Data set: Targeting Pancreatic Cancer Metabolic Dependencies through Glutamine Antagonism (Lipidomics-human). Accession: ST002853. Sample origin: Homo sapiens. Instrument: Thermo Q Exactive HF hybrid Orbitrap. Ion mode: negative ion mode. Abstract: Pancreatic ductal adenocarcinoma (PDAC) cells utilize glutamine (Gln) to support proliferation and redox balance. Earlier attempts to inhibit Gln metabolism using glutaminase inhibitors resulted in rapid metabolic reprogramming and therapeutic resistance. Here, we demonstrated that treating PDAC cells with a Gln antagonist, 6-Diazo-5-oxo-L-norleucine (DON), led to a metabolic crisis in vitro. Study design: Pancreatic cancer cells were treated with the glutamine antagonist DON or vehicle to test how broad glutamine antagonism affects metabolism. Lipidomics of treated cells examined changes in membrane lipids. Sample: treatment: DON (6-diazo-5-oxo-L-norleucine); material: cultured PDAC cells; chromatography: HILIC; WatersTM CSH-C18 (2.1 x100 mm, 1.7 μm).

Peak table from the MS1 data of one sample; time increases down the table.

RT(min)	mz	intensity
3.30	121.5221	5.2e4
3.30	121.4526	4.7e4
3.30	283.1174	4.5e4
3.30	77.7488	4.3e4
3.30	147.0265	3.1e4
3.30	485.8130	3.0e4
3.30	77.7243	2.8e4
3.30	261.1331	2.8e4
3.30	155.0697	2.5e4
3.30	187.0967	2.4e4
3.30	77.7730	2.2e4
3.30	161.0455	2.1e4
3.30	217.1070	2.1e4
3.30	447.1407	2.0e4
3.30	77.7923	2.0e4
3.32	121.5193	9.9e4
3.32	77.7469	8.1e4
3.32	77.7812	5.0e4
3.32	121.5422	4.9e4
3.32	77.7355	4.9e4
3.32	238.1264	3.0e4
3.32	486.1608	2.5e4
3.32	101.0593	2.5e4
3.32	77.7744	2.3e4
3.32	121.5253	2.1e4
3.35	77.7696	7.4e4
3.35	229.9349	6.9e4
3.35	94.9630	3.5e4
3.35	77.7584	2.2e4
3.37	121.5209	1.2e5
3.37	77.7471	9.6e4
3.37	121.4761	9.3e4
3.37	121.4997	7.7e4
3.37	121.4549	6.3e4
3.37	121.5433	5.8e4
3.37	77.7821	5.5e4
3.37	77.7369	4.6e4
3.37	170.9958	4.5e4
3.37	94.9959	4.0e4
3.37	231.9307	3.2e4
3.37	77.7250	3.0e4
3.37	121.5085	2.8e4
3.37	112.7228	2.7e4
3.37	202.0723	2.7e4
3.37	77.7761	2.6e4
3.37	119.9420	2.5e4
3.37	238.1076	2.3e4
3.37	121.5312	2.3e4
3.37	77.7830	2.2e4
3.39	77.7477	6.5e4
3.39	77.7699	5.7e4
3.39	118.0397	5.3e4
3.39	121.4540	4.5e4
3.39	77.7356	4.5e4
3.39	121.4790	2.9e4
3.39	77.7754	2.6e4
3.42	121.4732	9.2e4
3.42	112.7000	7.1e4
3.42	113.2695	6.7e4
3.42	121.4964	6.3e4
3.42	121.4510	4.4e4
3.42	94.9625	4.3e4
3.42	107.9326	3.7e4
3.42	163.0759	3.3e4
3.42	68.9890	2.8e4
3.42	140.9640	2.1e4
3.42	121.4307	1.9e4
3.44	135.0435	7.6e4
3.44	156.9416	5.5e4
3.44	77.7799	4.9e4
3.44	121.5399	4.7e4
3.44	132.8664	3.1e4
3.44	165.0542	2.7e4
3.44	137.0230	2.5e4
3.44	485.8040	2.5e4
3.44	171.0106	2.4e4
3.44	131.0697	2.4e4
3.44	154.9455	2.4e4
3.44	194.8674	2.1e4
3.44	239.1404	2.0e4
3.44	93.4853	1.9e4
3.46	151.0384	5.7e4
3.46	169.0975	5.6e4
3.46	112.9705	3.8e4
3.46	114.9364	3.3e4
3.46	199.0057	3.0e4
3.46	77.7794	2.7e4
3.46	172.9907	2.5e4
3.46	134.8641	2.4e4
3.48	151.0392	4.9e4
3.48	196.0097	2.5e4
3.48	136.0149	2.3e4
3.48	121.5153	2.3e4
3.48	171.1379	1.9e4
3.50	213.0547	9.9e4
3.50	121.5168	6.4e4
3.50	135.9701	2.4e4
3.52	77.7452	4.7e4
3.52	107.0432	3.9e4
3.52	77.7334	3.0e4
3.54	163.0609	6.4e4
3.54	148.0510	4.2e4
3.54	121.4935	3.3e4
3.54	164.9775	2.8e4
3.57	77.7444	3.6e4
3.59	180.0326	9.6e4
3.59	157.1222	6.2e4
3.59	170.9958	3.6e4
3.59	194.9045	2.0e4
3.61	156.9420	6.2e4
3.61	121.5170	4.1e4
3.61	94.9915	2.4e4
3.61	166.0142	2.4e4
3.61	94.9965	2.4e4
3.61	180.9567	2.0e4
3.63	81.0446	6.6e4
3.63	122.0346	5.1e4
3.63	136.0499	4.5e4
3.63	159.0659	4.4e4
3.63	108.0189	3.9e4
3.63	134.0350	3.5e4
3.63	185.0815	2.3e4
3.65	234.0760	3.4e4
3.65	179.0103	2.5e4
3.65	178.0531	2.4e4
3.65	188.9382	2.4e4
3.65	124.0500	2.2e4
3.67	121.5175	4.1e4
3.67	149.9688	3.0e4
3.67	143.1070	2.1e4
3.69	114.9349	8.3e4
3.69	165.9407	6.5e4
3.69	91.0363	5.4e4
3.69	107.9328	4.3e4
3.69	170.9961	2.8e4
3.69	371.0577	2.8e4
3.69	135.0443	2.6e4
3.69	91.0057	2.5e4
3.69	77.7796	2.3e4
3.72	92.0202	8.2e4
3.72	135.9696	3.5e4
3.74	105.9344	1.0e5
3.74	121.4747	3.8e4
3.74	77.7690	3.2e4
3.74	77.7461	2.6e4
3.74	166.9766	2.3e4
3.74	167.0570	2.1e4
3.76	92.9999	6.5e4
3.76	146.0238	3.9e4
3.76	166.9779	3.9e4
3.76	121.5184	3.1e4
3.78	93.0175	4.6e4
3.78	116.9334	4.0e4
3.80	133.0505	7.6e4
3.80	157.0503	5.0e4
3.80	152.0372	3.4e4
3.80	189.0777	2.2e4
3.83	118.0397	9.2e4
3.83	225.0881	2.7e4
3.83	187.0620	2.2e4
3.85	101.0593	2.5e4
3.87	169.0969	5.1e4
3.89	77.7688	2.4e4
3.91	157.1225	4.9e4
3.91	166.9819	4.0e4
3.91	91.0369	3.3e4
3.94	152.0374	1.1e5
3.94	171.0664	8.4e4
3.94	122.0346	3.8e4
3.94	77.7469	2.2e4
3.98	148.0505	6.7e4
3.98	159.0664	5.3e4
3.98	107.0148	3.3e4
3.98	172.0623	2.9e4
3.98	108.0192	2.5e4
3.98	107.0242	2.2e4
4.01	114.9350	1.2e5
4.01	125.8987	4.3e4
4.03	175.0617	3.4e4
4.05	116.9272	8.4e4
4.05	82.0286	2.6e4
4.05	134.0456	2.5e4
4.10	105.0445	7.2e4
4.10	186.0776	7.2e4
4.10	94.9629	3.7e4
4.10	190.0730	2.3e4
4.12	106.0598	7.1e4
4.12	204.1230	3.6e4
4.12	144.0559	2.0e4
4.17	249.0872	1.1e5
4.22	94.9963	3.5e4
4.24	194.9050	2.4e4
4.24	121.5183	2.3e4
4.26	136.0503	8.2e4
4.26	106.0203	7.4e4
4.26	159.0668	4.3e4
4.26	107.0153	3.3e4
4.26	121.4740	3.1e4
4.26	146.0708	2.8e4
4.26	198.0776	2.7e4
4.26	77.7462	2.5e4
4.26	77.7688	2.3e4
4.26	138.0656	2.3e4
4.26	121.4965	2.1e4
4.28	162.9021	3.9e4
4.30	190.0535	7.1e4
4.30	216.1060	2.9e4
4.30	164.8990	2.0e4
4.35	165.9781	6.2e4
4.37	157.1222	3.2e4
4.37	125.0343	3.1e4
4.39	156.9422	5.4e4
4.39	121.4727	2.2e4
4.42	121.5174	2.2e4
4.48	81.0446	7.9e4
4.48	110.0347	7.5e4
4.48	106.0199	7.2e4
4.48	148.0505	5.3e4
4.48	122.0346	4.9e4
4.48	123.0550	4.3e4
4.48	95.0236	3.6e4
4.48	107.0148	3.3e4
4.48	107.0548	3.3e4
4.48	96.0552	3.0e4
4.48	134.0351	2.8e4
4.48	121.4752	2.3e4
4.51	165.0766	2.3e4
4.51	121.4734	2.1e4
4.53	170.9961	3.1e4
4.55	108.0189	2.8e4
4.55	121.5184	2.0e4
4.57	156.9421	5.3e4
4.57	94.9632	3.0e4
4.57	162.0657	2.9e4
4.57	175.0621	2.6e4
4.57	121.4746	2.2e4
4.59	150.0010	3.1e4
4.62	107.0551	4.1e4
4.62	165.0772	3.8e4
4.62	149.0462	2.3e4
4.62	121.5196	2.2e4
4.64	105.0446	9.6e4
4.64	118.0397	9.5e4
4.64	130.0397	9.3e4
4.64	106.0595	8.7e4
4.64	136.0502	8.4e4
4.64	148.0505	8.3e4
4.64	186.0776	7.5e4
4.64	147.0662	6.3e4
4.64	90.0085	6.2e4
4.64	150.0660	5.8e4
4.64	82.0286	4.4e4
4.64	124.0503	3.8e4
4.64	177.0772	3.0e4
4.64	175.0612	2.8e4
4.64	68.0130	2.3e4
4.66	114.9350	7.1e4
4.71	157.0511	5.1e4
4.71	122.0347	4.7e4
4.71	159.0665	4.4e4
4.71	198.0777	2.6e4
4.71	189.0772	2.4e4
4.71	190.0729	2.4e4
4.71	144.0558	2.2e4
4.73	147.0661	4.3e4
4.73	162.9585	3.2e4
4.75	169.0973	4.8e4
4.78	114.9351	6.9e4
4.80	94.9959	3.7e4
4.80	91.0364	1.9e4
4.82	176.0381	2.0e4
4.84	169.0974	4.2e4
4.84	228.9308	3.7e4
4.84	121.5203	2.1e4
4.87	156.9421	6.2e4
4.87	162.9593	4.3e4
4.87	188.9382	3.3e4
4.87	170.9957	3.3e4
4.94	157.0506	7.3e4
4.94	125.8987	3.4e4
4.94	162.0663	2.2e4
4.94	144.0551	2.1e4
4.94	185.0816	2.0e4
4.94	121.4758	2.0e4
4.98	136.0503	4.6e4
4.98	146.0595	2.0e4
5.00	188.9387	3.0e4
5.00	107.0555	2.3e4
5.00	121.5209	2.1e4
5.03	106.0204	6.0e4
5.03	107.0153	3.0e4
5.03	121.4766	2.0e4
5.03	189.0770	1.9e4
5.05	94.9626	3.9e4
5.05	137.0341	3.1e4
5.07	147.0667	2.2e4
5.09	94.9957	3.8e4
5.12	106.0598	5.3e4
5.12	157.0511	4.2e4
5.14	114.9351	6.8e4
5.14	106.0205	5.1e4
5.14	125.8985	3.9e4
5.14	85.0282	2.8e4
5.14	107.0154	2.6e4
5.16	156.9421	7.4e4
5.16	134.8643	2.2e4
5.21	162.9590	5.0e4
5.21	133.9622	2.8e4
5.23	233.0592	1.3e5
5.23	114.9350	9.1e4
5.23	150.0549	5.6e4
5.23	136.0502	5.0e4
5.23	191.0816	3.6e4
5.23	159.0670	3.3e4
5.23	105.0448	2.2e4
5.25	148.0508	3.1e4
5.25	121.5227	2.1e4
5.27	156.9420	9.6e4
5.27	68.9945	6.1e4
5.27	132.8665	3.9e4
5.27	134.8643	2.2e4
5.30	107.0149	2.4e4
5.32	125.8986	3.6e4
5.32	121.5200	2.5e4
5.32	121.4769	2.4e4
5.32	91.0050	2.1e4
5.32	77.7472	1.9e4
5.34	94.9625	4.6e4
5.37	106.0199	5.4e4
5.37	121.5209	2.9e4
5.37	77.7703	2.2e4
5.39	106.0592	5.0e4
5.39	94.9957	4.4e4
5.39	91.0362	2.1e4
5.41	204.0656	4.2e4
5.41	121.4781	3.7e4
5.41	77.7487	3.1e4
5.41	150.0662	3.0e4
5.41	121.4998	2.3e4
5.41	189.0773	2.3e4
5.43	79.9556	6.6e4
5.43	107.9328	6.2e4
5.43	121.5218	2.8e4
5.46	250.9946	8.4e4
5.46	206.0094	6.7e4
5.46	121.4762	3.1e4
5.46	77.7478	3.0e4
5.46	417.9591	2.6e4
5.46	77.7706	2.5e4
5.46	311.9736	2.4e4
5.46	121.4981	2.1e4
5.46	168.0491	2.0e4
5.46	68.9946	1.9e4
5.48	339.9820	7.1e4
5.48	169.0970	4.6e4
5.48	157.1222	2.9e4
5.50	167.0168	5.6e4
5.50	94.9629	4.5e4
5.50	239.9848	2.7e4
5.50	177.0771	2.2e4
5.50	202.0901	2.2e4
5.52	121.4771	3.4e4
5.52	77.7370	2.0e4
5.55	121.4789	3.3e4
5.55	77.7714	2.6e4
5.55	121.5014	2.2e4
5.55	91.0365	2.0e4
5.55	77.7503	1.9e4
5.57	121.5221	3.3e4
5.57	77.7713	2.6e4
5.57	135.9700	2.5e4
5.59	122.9662	3.5e4
5.59	199.0756	3.4e4
5.61	125.8987	4.8e4
5.61	77.7488	2.7e4
5.61	121.4999	2.3e4
5.64	107.0154	2.1e4
5.66	106.0205	4.1e4
5.66	77.7704	2.1e4
5.70	171.0665	8.5e4
5.70	118.0397	7.3e4
5.70	120.0554	7.2e4
5.70	163.0615	6.4e4
5.70	106.0595	6.0e4
5.70	90.0084	5.0e4
5.70	148.0508	4.6e4
5.70	110.0347	4.2e4
5.70	159.0668	3.8e4
5.70	172.0623	2.9e4
5.70	107.0549	2.7e4
5.70	189.0772	2.5e4
5.70	122.0347	2.5e4
5.70	144.0550	2.4e4
5.70	198.0775	2.3e4
5.73	165.9775	4.9e4
5.73	134.0735	3.5e4
5.73	107.9329	3.2e4
5.73	192.0323	2.7e4
5.73	123.0551	2.6e4
5.73	132.8669	2.1e4
